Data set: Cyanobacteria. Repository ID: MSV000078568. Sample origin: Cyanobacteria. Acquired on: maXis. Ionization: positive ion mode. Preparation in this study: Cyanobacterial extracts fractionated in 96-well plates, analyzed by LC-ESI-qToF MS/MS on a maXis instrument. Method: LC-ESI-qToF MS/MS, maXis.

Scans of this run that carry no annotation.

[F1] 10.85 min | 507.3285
[507.3253,1000]
[437.2311,475]
[441.2990,396]
[505.3318,316]
[371.1635,310]
[505.3850,272]
[243.9380,225]
[355.1441,168]
[306.8903,165]
[320.8665,165]

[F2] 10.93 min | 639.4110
[639.4044,1000]
[636.4268,351]
[637.4251,305]
[226.9552,162]
[571.3107,137]
[330.7379,131]
[624.4197,119]
[319.9829,115]
[283.2596,113]
[569.3239,113]

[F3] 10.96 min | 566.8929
[362.9272,1000]
[226.9523,820]
[158.9628,799]
[565.3377,454]
[430.9129,335]
[564.3547,335]
[294.9444,330]
[565.3810,320]
[506.5872,309]
[232.0266,299]

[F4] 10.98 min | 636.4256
[636.4258,1000]
[362.9258,422]
[430.9151,301]
[634.4525,279]
[226.9520,235]
[569.3135,208]
[158.9625,187]
[438.2225,130]
[396.2153,121]
[577.8326,111]

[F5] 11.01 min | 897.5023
[897.4949,1000]
[583.2533,325]
[387.0345,266]
[226.9532,241]
[286.9800,180]
[655.2603,156]
[655.2791,144]
[880.4910,135]
[585.2640,133]
[501.0919,132]

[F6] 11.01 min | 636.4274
[636.4222,1000]
[226.9517,335]
[430.9137,309]
[362.9237,181]
[633.4334,138]
[634.4380,122]
[396.2145,120]
[158.9631,117]
[304.1414,93]
[467.1496,88]

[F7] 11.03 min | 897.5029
[897.4980,1000]
[583.2537,147]
[655.2739,132]
[767.3583,94]
[387.0355,86]
[270.9833,84]
[879.4786,65]
[242.9897,63]
[480.5523,62]
[501.1148,62]

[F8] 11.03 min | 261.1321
[261.1302,1000]
[147.0607,50]
[157.1002,49]
[211.1486,47]
[259.2838,46]
[178.9899,45]
[162.9459,44]
[249.1503,43]
[259.1184,40]
[259.0803,37]

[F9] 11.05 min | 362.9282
[226.9506,1000]
[158.9651,683]
[361.1471,219]
[159.9694,175]
[129.9901,144]
[361.1089,142]
[320.2357,98]
[90.9857,97]
[173.9246,85]
[324.3266,80]

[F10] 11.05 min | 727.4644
[727.4629,1000]
[657.3660,205]
[320.8628,148]
[725.0133,128]
[658.4147,123]
[685.4233,112]
[592.8167,108]
[184.8843,103]
[185.1313,97]
[294.9453,93]

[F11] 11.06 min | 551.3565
[551.3567,1000]
[534.5269,168]
[250.2533,158]
[481.2636,145]
[266.3056,114]
[260.1223,100]
[543.8541,100]
[549.2934,100]
[455.3182,96]
[278.2834,91]

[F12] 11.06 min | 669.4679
[669.4630,1000]
[667.4038,333]
[666.4353,191]
[666.7086,142]
[226.9503,126]
[279.1992,95]
[604.5040,95]
[147.9962,93]
[155.1431,93]
[215.0796,93]

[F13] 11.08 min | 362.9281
[226.9518,1000]
[158.9639,612]
[361.1453,178]
[349.3443,157]
[227.9598,133]
[361.2428,123]
[139.0469,110]
[159.9686,90]
[226.2185,87]
[361.2003,85]

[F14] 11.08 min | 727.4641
[727.4655,1000]
[725.5535,210]
[252.8758,146]
[344.2438,135]
[562.5242,124]
[660.4523,118]
[441.2548,114]
[724.0501,112]
[377.2236,109]
[403.2949,105]

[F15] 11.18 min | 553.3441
[497.2789,1000]
[498.2814,424]
[551.3511,347]
[550.6182,102]
[499.2845,84]
[551.6398,69]
[534.5242,59]
[455.3088,45]

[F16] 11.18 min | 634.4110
[634.4077,1000]
[362.9255,216]
[226.9503,180]
[632.4856,117]
[158.9618,113]
[430.9163,88]
[569.3233,88]
[631.5291,83]
[394.1998,80]
[631.4287,77]

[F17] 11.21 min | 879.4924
[879.4884,1000]
[583.2563,236]
[615.4969,128]
[631.4902,126]
[815.5134,123]
[313.2758,99]
[584.2567,96]
[623.2489,96]
[226.9464,95]
[494.5468,84]

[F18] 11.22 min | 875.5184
[583.2547,1000]
[226.9554,864]
[615.5019,786]
[616.5021,641]
[841.5087,523]
[857.5142,318]
[875.5173,282]
[844.5848,245]
[362.9240,232]
[623.2516,232]

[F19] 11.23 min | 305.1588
[305.1557,1000]
[303.1388,116]
[303.1080,90]
[259.1982,62]
[197.1174,47]
[191.9847,43]

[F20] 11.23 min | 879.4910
[879.4847,1000]
[583.2509,740]
[584.2568,291]
[226.9530,190]
[265.9674,148]
[841.5132,130]
[494.5559,127]
[109.1002,125]
[616.5059,116]
[843.5216,114]

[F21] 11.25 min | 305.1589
[305.1560,1000]
[303.1019,166]
[303.1360,91]
[303.1701,86]
[302.1729,61]
[158.9587,51]
[249.1874,51]
[232.0317,50]

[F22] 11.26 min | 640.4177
[640.4203,1000]
[255.2305,421]
[637.4165,338]
[569.3054,311]
[638.9085,259]
[227.1945,254]
[287.1996,246]
[215.0878,241]
[255.2591,237]
[591.2368,232]

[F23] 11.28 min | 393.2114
[393.2110,1000]
[184.1309,111]
[391.2655,103]
[149.0248,99]
[226.9592,99]
[157.0879,93]
[350.3113,93]
[193.0872,81]
[391.1950,61]

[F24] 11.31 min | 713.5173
[713.5197,1000]
[648.4221,363]
[646.4029,261]
[711.4318,259]
[226.9555,229]
[710.6595,201]
[671.3941,173]
[647.4207,169]
[265.9650,150]
[711.4765,143]

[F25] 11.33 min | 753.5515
[753.5444,1000]
[497.3079,262]
[751.4921,75]
[750.5173,73]
[498.3148,62]
[749.5397,61]
[592.4927,50]
[737.9699,50]
[465.3759,48]
[498.3578,46]

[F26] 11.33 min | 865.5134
[865.5064,1000]
[583.2482,210]
[226.9516,181]
[861.8065,167]
[320.8714,161]
[610.2610,152]
[799.5179,141]
[587.2296,138]
[861.6721,136]
[862.5622,132]

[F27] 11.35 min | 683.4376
[683.4330,1000]
[680.4404,185]
[681.4531,78]
[679.3953,72]
[359.0255,70]
[249.9806,68]
[348.2878,66]
[440.2386,64]
[598.3060,64]
[341.0716,59]

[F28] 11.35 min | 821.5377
[753.5511,1000]
[754.5583,740]
[497.3060,203]
[819.5750,136]
[226.9489,134]
[751.5212,106]
[755.5553,102]
[750.4218,101]
[756.5618,101]
[282.2874,99]

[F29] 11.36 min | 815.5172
[815.5132,1000]
[813.6493,355]
[753.5614,235]
[813.5865,233]
[291.1955,177]
[584.4465,177]
[656.6122,175]
[497.3020,173]
[567.8922,141]
[325.0729,129]

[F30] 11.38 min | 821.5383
[753.5482,1000]
[754.5483,576]
[497.3025,323]
[755.5516,148]
[498.3050,119]
[819.6075,82]
[537.3043,77]
[819.4644,74]
[776.5267,71]
[790.5504,64]

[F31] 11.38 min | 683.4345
[683.4326,1000]
[681.4526,195]
[680.4479,147]
[681.4189,113]
[681.3751,104]
[346.1626,101]
[122.0970,99]
[681.5557,96]
[119.0853,94]
[219.2207,94]

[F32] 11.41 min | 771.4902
[771.4881,1000]
[226.9536,266]
[430.9123,191]
[635.4129,170]
[566.8779,168]
[769.5300,166]
[688.5220,157]
[498.9127,151]
[634.4083,147]
[769.4673,136]

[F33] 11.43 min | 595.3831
[595.3784,1000]
[226.9507,218]
[593.4267,159]
[526.2967,98]
[592.4609,96]
[592.4083,95]
[525.2867,87]
[313.2715,80]
[534.5347,70]
[282.3170,67]

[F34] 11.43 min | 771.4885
[771.4827,1000]
[226.9478,214]
[769.5347,195]
[498.8915,166]
[319.2141,141]
[498.9862,124]
[688.5058,122]
[701.3934,122]
[688.4244,120]
[349.2164,111]

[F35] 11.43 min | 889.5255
[753.5464,1000]
[754.5514,638]
[755.5502,186]
[498.3187,140]
[497.3075,132]
[887.6888,116]
[307.2352,72]
[886.6670,59]
[226.9520,57]
[216.1169,51]

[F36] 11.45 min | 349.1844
[349.1838,1000]
[347.1783,102]
[347.1285,88]
[306.0018,50]
[276.0688,33]
[331.2557,33]
[299.1955,31]
[347.2238,29]
[347.2676,29]
[177.0912,28]

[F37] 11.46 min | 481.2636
[481.2608,1000]
[441.2939,205]
[478.4956,128]
[442.3086,112]
[438.4634,103]
[242.9225,97]
[214.1233,94]
[439.2664,92]
[226.9462,90]
[360.2103,88]

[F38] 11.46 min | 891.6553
[753.5460,1000]
[754.5474,559]
[891.6492,494]
[497.3029,229]
[755.5623,192]
[756.5569,115]
[889.6730,105]
[887.6698,99]
[888.6743,91]
[291.1975,79]

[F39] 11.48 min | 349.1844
[349.1822,1000]
[347.1828,128]
[160.1329,73]
[197.9260,66]
[347.3307,55]
[305.2395,54]
[347.1404,52]
[347.2931,51]
[216.9192,49]

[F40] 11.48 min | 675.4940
[675.4890,1000]
[636.4302,225]
[588.4594,199]
[435.2808,187]
[634.4098,143]
[637.4360,111]
[673.4698,104]
[417.2849,100]
[673.3996,88]
[607.5372,86]

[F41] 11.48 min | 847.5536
[779.5612,1000]
[780.5652,920]
[843.5876,397]
[844.5662,345]
[781.5729,274]
[497.3091,249]
[844.0913,224]
[845.1022,204]
[845.0514,150]
[498.3036,144]

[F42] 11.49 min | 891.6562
[753.5515,1000]
[754.5484,458]
[891.6504,438]
[755.5513,193]
[497.3087,184]
[499.2982,128]
[756.5367,120]
[888.6941,116]
[498.3136,109]
[889.6940,85]

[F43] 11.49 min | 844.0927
[779.5640,1000]
[780.5711,704]
[844.0921,399]
[617.5069,185]
[781.5748,165]
[841.6620,135]
[841.6091,129]
[779.6973,118]
[565.2449,115]
[248.9993,111]

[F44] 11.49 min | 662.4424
[662.4382,1000]
[362.9284,387]
[430.9176,228]
[659.5763,220]
[602.4890,167]
[436.2083,150]
[456.8322,133]
[660.4264,128]
[226.9475,124]
[460.1221,122]

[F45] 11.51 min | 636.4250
[634.4042,1000]
[636.4235,950]
[569.3136,385]
[158.9605,318]
[430.9163,305]
[633.4092,276]
[634.5190,276]
[621.6705,268]
[226.9472,234]
[568.4876,205]

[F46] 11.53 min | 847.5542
[779.5602,1000]
[780.5638,352]
[497.3044,188]
[781.5716,178]
[498.3070,119]
[844.0892,117]
[843.5432,99]
[523.3204,98]
[843.6799,95]
[845.0935,94]

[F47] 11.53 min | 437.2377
[437.2343,1000]
[435.2975,93]
[184.8818,81]
[263.9879,68]
[378.8940,65]
[186.1831,62]
[309.1635,62]
[149.0292,61]
[371.1664,57]
[435.1953,54]

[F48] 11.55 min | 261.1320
[261.1309,1000]
[259.1681,33]
[259.1168,20]
[180.0192,19]
[189.1197,19]
[186.0830,18]
[201.0943,16]
[187.0531,16]
[128.9032,15]
[218.1611,15]

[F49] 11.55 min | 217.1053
[217.1046,1000]
[215.1292,106]
[146.0969,84]
[215.2518,61]
[95.0863,58]
[131.1545,55]

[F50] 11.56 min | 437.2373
[437.2344,1000]
[243.3011,98]
[398.2065,89]
[435.2130,86]
[184.8868,75]
[370.0522,73]
[434.2794,70]
[315.6613,69]
[169.1985,61]
[252.8727,60]

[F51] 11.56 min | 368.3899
[368.3880,1000]
[312.3322,160]
[110.0922,80]
[227.9607,78]
[256.2610,77]
[257.2766,73]
[301.1747,73]
[269.1681,70]
[287.9193,70]
[130.1579,68]

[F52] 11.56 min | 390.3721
[390.3687,1000]
[279.1560,215]
[370.2819,211]
[252.8806,194]
[388.2376,194]
[120.0406,190]
[184.8930,190]
[283.0567,177]
[158.9566,169]
[236.1370,169]

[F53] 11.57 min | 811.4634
[811.4576,1000]
[583.2454,486]
[809.4465,205]
[555.2232,164]
[293.2029,106]
[441.2987,93]
[809.5624,91]
[557.2094,87]
[589.4849,86]
[226.9561,84]

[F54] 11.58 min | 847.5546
[779.5598,1000]
[780.5678,734]
[844.5895,245]
[781.5770,197]
[844.0901,172]
[498.3047,163]
[845.5367,161]
[497.3054,146]
[566.2495,142]
[259.8170,135]

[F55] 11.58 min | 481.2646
[481.2620,1000]
[441.2948,145]
[359.1188,95]
[478.7491,91]
[229.2301,90]
[411.2259,88]
[390.2945,84]
[122.0132,82]
[445.7800,79]
[166.0880,77]

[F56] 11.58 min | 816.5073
[816.5054,1000]
[589.4808,767]
[590.4742,426]
[814.6622,348]
[812.4540,312]
[812.4747,302]
[813.6529,266]
[293.2076,253]
[813.5745,253]
[351.2470,239]

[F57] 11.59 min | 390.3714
[390.3719,1000]
[388.3866,671]
[388.2554,636]
[372.2281,625]
[354.9971,614]
[103.9570,557]
[322.1577,557]
[178.0855,534]
[178.9816,534]
[129.9831,523]

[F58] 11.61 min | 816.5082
[816.5003,1000]
[589.4776,940]
[812.4619,649]
[813.4661,579]
[590.4794,513]
[351.2442,433]
[814.4725,373]
[353.2720,342]
[813.6255,329]
[813.6631,294]

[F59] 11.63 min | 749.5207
[749.5159,1000]
[495.2940,210]
[497.2989,102]
[746.8466,95]
[496.2994,92]
[747.8490,92]
[469.2768,88]
[745.5626,71]
[312.2636,51]
[521.3063,51]

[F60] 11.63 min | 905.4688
[837.4743,1000]
[905.4647,927]
[838.4788,571]
[903.5548,226]
[839.4760,190]
[840.4731,180]
[583.2511,167]
[581.2439,155]
[582.2521,122]
[836.4706,120]

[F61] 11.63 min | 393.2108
[393.2089,1000]
[125.1306,108]
[391.2016,101]
[212.1998,98]
[349.1807,93]
[226.9536,85]
[198.1902,84]
[324.3231,76]
[130.1536,74]
[391.2694,74]

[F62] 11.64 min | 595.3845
[595.3834,1000]
[525.2837,212]
[469.2392,142]
[270.2827,130]
[513.9460,121]
[331.1761,117]
[127.0458,115]
[184.1118,113]
[283.2544,109]
[225.1867,107]

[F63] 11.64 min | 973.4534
[837.4809,1000]
[838.4757,541]
[906.4618,199]
[839.4843,172]
[905.4747,172]
[973.4542,170]
[970.7352,158]
[581.2283,152]
[148.9299,136]
[362.9312,131]

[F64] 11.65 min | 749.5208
[749.5188,1000]
[495.2937,291]
[496.2961,79]
[311.2610,64]
[237.2227,39]
[521.3083,38]
[469.2757,35]
[746.6076,34]
[747.5413,34]
[680.4526,33]

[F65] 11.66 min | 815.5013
[815.5029,1000]
[749.5112,676]
[812.4659,416]
[589.4797,382]
[750.5139,287]
[813.4707,267]
[811.4572,256]
[590.4803,243]
[577.2696,223]
[495.2947,198]

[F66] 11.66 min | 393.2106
[393.2093,1000]
[328.1589,68]
[289.1229,64]
[158.9626,58]
[255.0629,55]
[149.0174,54]
[391.1849,52]
[390.3741,50]
[391.3114,44]
[226.9522,34]

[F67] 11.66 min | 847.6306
[847.6246,1000]
[779.5674,409]
[503.2564,178]
[158.9642,167]
[845.5321,153]
[843.6821,151]
[844.4963,132]
[226.9463,130]
[780.5688,124]
[313.2933,122]

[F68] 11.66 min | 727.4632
[727.4591,1000]
[662.4306,181]
[686.4359,163]
[660.4166,136]
[664.4575,132]
[662.4788,124]
[708.6500,120]
[710.4631,120]
[262.8774,116]
[417.2949,108]

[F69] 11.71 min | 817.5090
[749.5164,1000]
[750.5172,537]
[495.2930,206]
[815.5023,175]
[751.5234,141]
[496.2932,82]
[589.4799,80]
[817.5106,56]
[590.4765,54]
[771.4971,53]

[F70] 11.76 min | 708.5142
[495.2647,1000]
[663.4527,834]
[708.5114,823]
[551.3292,547]
[496.2665,425]
[664.4551,334]
[439.2025,333]
[552.3311,242]
[607.3907,167]
[440.2033,118]

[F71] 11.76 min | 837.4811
[837.4761,1000]
[583.2503,245]
[173.0781,154]
[581.2344,138]
[584.2526,72]
[835.4642,41]
[270.9846,40]
[585.2583,34]
[498.9019,32]
[582.2403,24]

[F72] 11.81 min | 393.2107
[393.2100,1000]
[158.9642,199]
[391.1805,178]
[130.1696,130]
[60.0447,123]
[306.7963,107]
[226.9487,96]
[200.1980,89]
[211.0534,89]
[389.1915,82]

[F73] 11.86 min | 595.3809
[595.3813,1000]
[525.2819,140]
[336.1205,109]
[555.4431,102]
[554.3808,89]
[122.0993,86]
[469.2613,83]
[579.3752,83]
[270.2831,78]
[314.2736,78]

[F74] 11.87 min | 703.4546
[495.2677,1000]
[663.4531,880]
[551.3284,502]
[703.4550,457]
[607.3898,296]
[226.9522,249]
[701.4128,185]
[439.2041,164]
[637.4055,147]
[664.4620,119]

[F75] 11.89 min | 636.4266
[636.4304,1000]
[226.9512,903]
[430.9203,670]
[362.9289,589]
[498.9027,524]
[634.4378,427]
[158.9646,411]
[395.1797,389]
[633.4213,373]
[634.5031,357]

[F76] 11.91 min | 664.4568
[664.4540,1000]
[662.4377,319]
[362.9272,115]
[661.4332,107]
[226.9573,88]
[607.3928,82]
[495.2653,78]
[439.2007,66]
[409.1951,60]
[661.4861,58]

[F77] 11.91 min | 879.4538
[811.4667,1000]
[879.4609,382]
[812.4654,363]
[217.1048,349]
[265.9605,177]
[318.1920,164]
[877.5672,158]
[584.2499,156]
[813.4647,154]
[573.4708,140]

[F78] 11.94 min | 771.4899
[771.4830,1000]
[566.8903,169]
[158.9628,157]
[637.4092,129]
[430.9160,127]
[226.9509,116]
[769.6437,105]
[769.7492,103]
[335.2559,96]
[490.4521,94]

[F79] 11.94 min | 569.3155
[569.3164,1000]
[362.9248,302]
[226.9512,271]
[566.6314,232]
[430.9095,216]
[158.9626,160]
[523.5620,140]
[522.5621,106]
[294.9401,105]
[363.9308,95]

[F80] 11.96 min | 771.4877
[771.4868,1000]
[498.9001,251]
[768.6836,178]
[226.9540,172]
[566.8896,147]
[635.4329,147]
[430.9166,141]
[362.9207,136]
[769.4443,133]
[767.5239,131]

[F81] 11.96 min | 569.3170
[569.3151,1000]
[158.9627,202]
[567.6192,182]
[226.9505,178]
[522.5740,167]
[430.9128,120]
[248.1614,114]
[362.9241,109]
[250.2539,105]
[181.1583,101]

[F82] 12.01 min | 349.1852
[349.1823,1000]
[347.1689,116]
[347.1310,39]
[347.2418,31]
[160.1365,30]
[318.1660,29]
[226.8470,27]
[267.0594,27]
[212.8640,26]
[264.1500,26]

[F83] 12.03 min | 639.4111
[639.4087,1000]
[637.5422,135]
[636.4333,125]
[637.4188,121]
[168.9539,110]
[283.2843,93]
[395.1860,91]
[371.1592,90]
[158.9749,88]
[310.3268,88]

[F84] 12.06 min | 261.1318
[261.1327,1000]
[259.0780,81]
[178.9926,64]
[174.1137,59]
[215.0825,48]
[129.8495,45]
[259.1411,45]
[148.1149,42]

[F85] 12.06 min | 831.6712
[831.6655,1000]
[730.5674,575]
[729.5657,507]
[583.2479,488]
[581.2354,417]
[828.5800,265]
[502.3634,248]
[763.5322,240]
[501.3572,221]
[173.0763,214]

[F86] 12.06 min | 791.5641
[723.5737,1000]
[724.5785,309]
[789.4684,245]
[144.1023,146]
[537.3186,146]
[725.5875,142]
[131.1682,137]
[314.2697,116]
[158.9767,114]
[432.3529,114]

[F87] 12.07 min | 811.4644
[589.4788,1000]
[811.4707,761]
[291.1939,639]
[351.2486,439]
[590.4750,400]
[313.2702,396]
[555.2195,243]
[65.9704,236]
[190.1310,229]
[808.6658,218]

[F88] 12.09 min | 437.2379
[437.2360,1000]
[435.2144,98]
[435.2883,96]
[149.0293,79]
[420.3776,68]
[279.3154,67]
[371.8113,67]
[381.2068,67]
[321.1692,64]
[371.1714,62]

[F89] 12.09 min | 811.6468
[589.4761,1000]
[811.6370,369]
[583.2531,243]
[584.2432,221]
[590.4803,205]
[809.5665,199]
[535.4329,179]
[555.2305,155]
[806.9003,145]
[557.4105,139]

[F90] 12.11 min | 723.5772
[723.5739,1000]
[685.4332,131]
[720.6025,66]
[686.4462,63]
[721.4648,55]
[721.5085,45]
[707.6445,43]
[657.3655,40]
[721.6122,36]
[634.5568,29]

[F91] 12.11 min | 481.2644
[481.2617,1000]
[441.2956,313]
[479.5242,90]
[379.1418,88]
[442.3134,88]
[437.3556,83]
[314.3359,81]
[478.7779,76]
[478.5267,70]
[197.0754,63]

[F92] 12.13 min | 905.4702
[905.4653,1000]
[837.4785,740]
[839.4913,439]
[840.4930,363]
[838.4774,319]
[903.5668,217]
[583.2495,140]
[841.4986,129]
[903.6815,91]
[770.8502,87]

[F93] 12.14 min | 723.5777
[723.5726,1000]
[685.4351,500]
[686.4344,231]
[652.4288,146]
[721.6473,135]
[719.8077,129]
[633.5464,116]
[267.2739,99]
[447.3784,99]
[219.1850,93]

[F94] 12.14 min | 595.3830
[595.3772,1000]
[226.9504,148]
[526.2968,131]
[493.5703,129]
[525.2899,124]
[593.3428,120]
[550.5967,112]
[314.2375,105]
[473.2477,105]
[499.9154,103]

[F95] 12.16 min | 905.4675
[837.4770,1000]
[839.4898,743]
[905.4617,512]
[840.4905,447]
[838.4809,238]
[583.2546,200]
[841.4965,134]
[903.5605,115]
[838.5626,98]
[549.4901,76]

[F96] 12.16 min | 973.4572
[837.4727,1000]
[839.4863,678]
[973.4499,461]
[226.9502,409]
[840.4922,409]
[838.4848,356]
[907.4760,279]
[905.4641,208]
[841.4924,192]
[581.2363,176]

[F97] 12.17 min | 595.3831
[595.3817,1000]
[493.5463,186]
[592.3777,164]
[347.1704,120]
[266.2861,106]
[560.3096,104]
[284.3071,100]
[199.0787,95]
[282.3039,91]
[451.2687,89]

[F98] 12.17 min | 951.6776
[951.6731,1000]
[949.7032,124]
[837.4739,96]
[948.6022,94]
[949.5965,92]
[458.6722,91]
[672.5127,87]
[226.9516,82]
[257.1074,80]
[446.9035,78]

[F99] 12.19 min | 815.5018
[815.5036,1000]
[589.4805,507]
[591.4882,499]
[353.2654,286]
[813.6404,232]
[351.2494,187]
[812.6411,165]
[590.4841,162]
[811.6375,147]
[149.0222,137]

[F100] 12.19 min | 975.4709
[839.4880,1000]
[837.4744,919]
[840.4952,632]
[838.4796,470]
[226.9566,422]
[841.4833,289]
[975.4656,278]
[905.4711,245]
[973.4493,245]
[362.9260,203]

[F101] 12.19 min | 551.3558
[508.5468,1000]
[551.3530,981]
[509.5463,414]
[549.3337,225]
[481.2570,200]
[510.5632,168]
[464.5260,128]
[463.6771,111]
[238.9590,109]
[111.0444,107]

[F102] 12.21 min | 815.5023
[815.5031,1000]
[589.4775,365]
[353.2628,230]
[590.4830,216]
[591.4977,207]
[592.4949,172]
[352.2560,134]
[341.0527,107]
[249.0040,104]
[351.2514,91]

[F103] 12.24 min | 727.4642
[727.4594,1000]
[685.4361,539]
[686.4349,217]
[226.9545,145]
[724.5756,118]
[483.2198,108]
[706.6312,104]
[558.4695,101]
[494.5665,99]
[317.9038,95]

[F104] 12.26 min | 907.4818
[839.4919,1000]
[907.4803,776]
[837.4767,599]
[840.4954,527]
[838.4823,425]
[583.2487,349]
[905.4676,291]
[841.4956,254]
[873.1082,178]
[903.5576,152]

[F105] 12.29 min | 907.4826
[839.4899,1000]
[907.4800,822]
[837.4771,661]
[840.4986,420]
[905.4628,338]
[583.2537,304]
[838.4758,275]
[226.9503,183]
[905.5776,128]
[905.6844,105]

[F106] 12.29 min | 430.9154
[226.9513,1000]
[429.3199,254]
[158.9622,220]
[428.2321,96]
[227.9551,68]
[294.9293,61]
[133.0854,59]
[429.2391,53]
[429.1624,52]
[229.8399,47]

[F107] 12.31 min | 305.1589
[305.1581,1000]
[303.1127,95]
[268.7993,82]
[135.0486,52]
[172.1000,44]
[303.1883,42]
[236.9083,41]

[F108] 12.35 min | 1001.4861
[494.5665,1000]
[866.5231,466]
[865.5128,398]
[495.5688,352]
[1001.4796,268]
[226.9516,169]
[725.5389,149]
[998.9072,149]
[583.2519,141]
[837.4594,141]

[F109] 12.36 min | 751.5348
[751.5313,1000]
[497.3080,200]
[749.5174,184]
[683.4301,182]
[747.8444,163]
[313.2805,153]
[495.2993,147]
[712.3626,136]
[243.0965,126]
[748.8571,124]

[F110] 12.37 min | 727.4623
[727.4587,1000]
[685.4368,370]
[725.5106,313]
[686.4346,255]
[725.4502,145]
[663.4322,127]
[725.6597,108]
[658.3692,105]
[724.5864,103]
[707.6438,102]

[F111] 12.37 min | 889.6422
[889.6385,1000]
[887.6658,193]
[752.5353,185]
[887.5078,179]
[294.9387,164]
[494.5714,143]
[751.5239,135]
[886.6525,123]
[226.9541,121]
[277.2143,112]

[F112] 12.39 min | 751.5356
[751.5355,1000]
[497.3135,199]
[495.2955,159]
[747.8453,90]
[219.2060,85]
[226.9543,83]
[265.9680,77]
[311.2558,65]
[499.3220,65]
[127.0360,63]

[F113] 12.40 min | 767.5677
[767.5645,1000]
[226.9501,796]
[765.5006,479]
[498.8964,381]
[497.3043,367]
[566.8784,357]
[430.9189,221]
[511.3275,214]
[360.0026,204]
[158.9678,184]

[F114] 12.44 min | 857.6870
[857.6824,1000]
[755.5783,816]
[756.5772,331]
[499.3403,239]
[501.3574,208]
[855.6646,193]
[839.6656,151]
[853.6584,141]
[853.5364,136]
[571.4699,134]

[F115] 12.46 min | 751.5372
[751.5325,1000]
[497.3077,76]
[709.3759,65]
[711.3794,35]
[495.2933,32]
[712.3781,27]
[498.3118,22]
[710.3798,20]
[313.2713,17]
[496.2931,17]

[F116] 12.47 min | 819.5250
[751.5300,1000]
[752.5356,447]
[817.5027,287]
[591.4964,210]
[753.5379,170]
[815.5115,122]
[816.5134,92]
[497.3053,90]
[475.3280,58]
[353.2679,57]

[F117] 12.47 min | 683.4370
[683.4366,1000]
[614.3337,138]
[667.4886,108]
[226.9487,102]
[348.1717,88]
[447.8835,86]
[287.1391,83]
[424.2257,83]
[309.2125,81]
[494.5453,79]

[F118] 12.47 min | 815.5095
[751.5296,1000]
[815.5114,458]
[752.5347,408]
[591.4948,260]
[495.2922,185]
[592.4959,168]
[226.9457,152]
[353.2643,132]
[354.2714,113]
[230.9917,103]
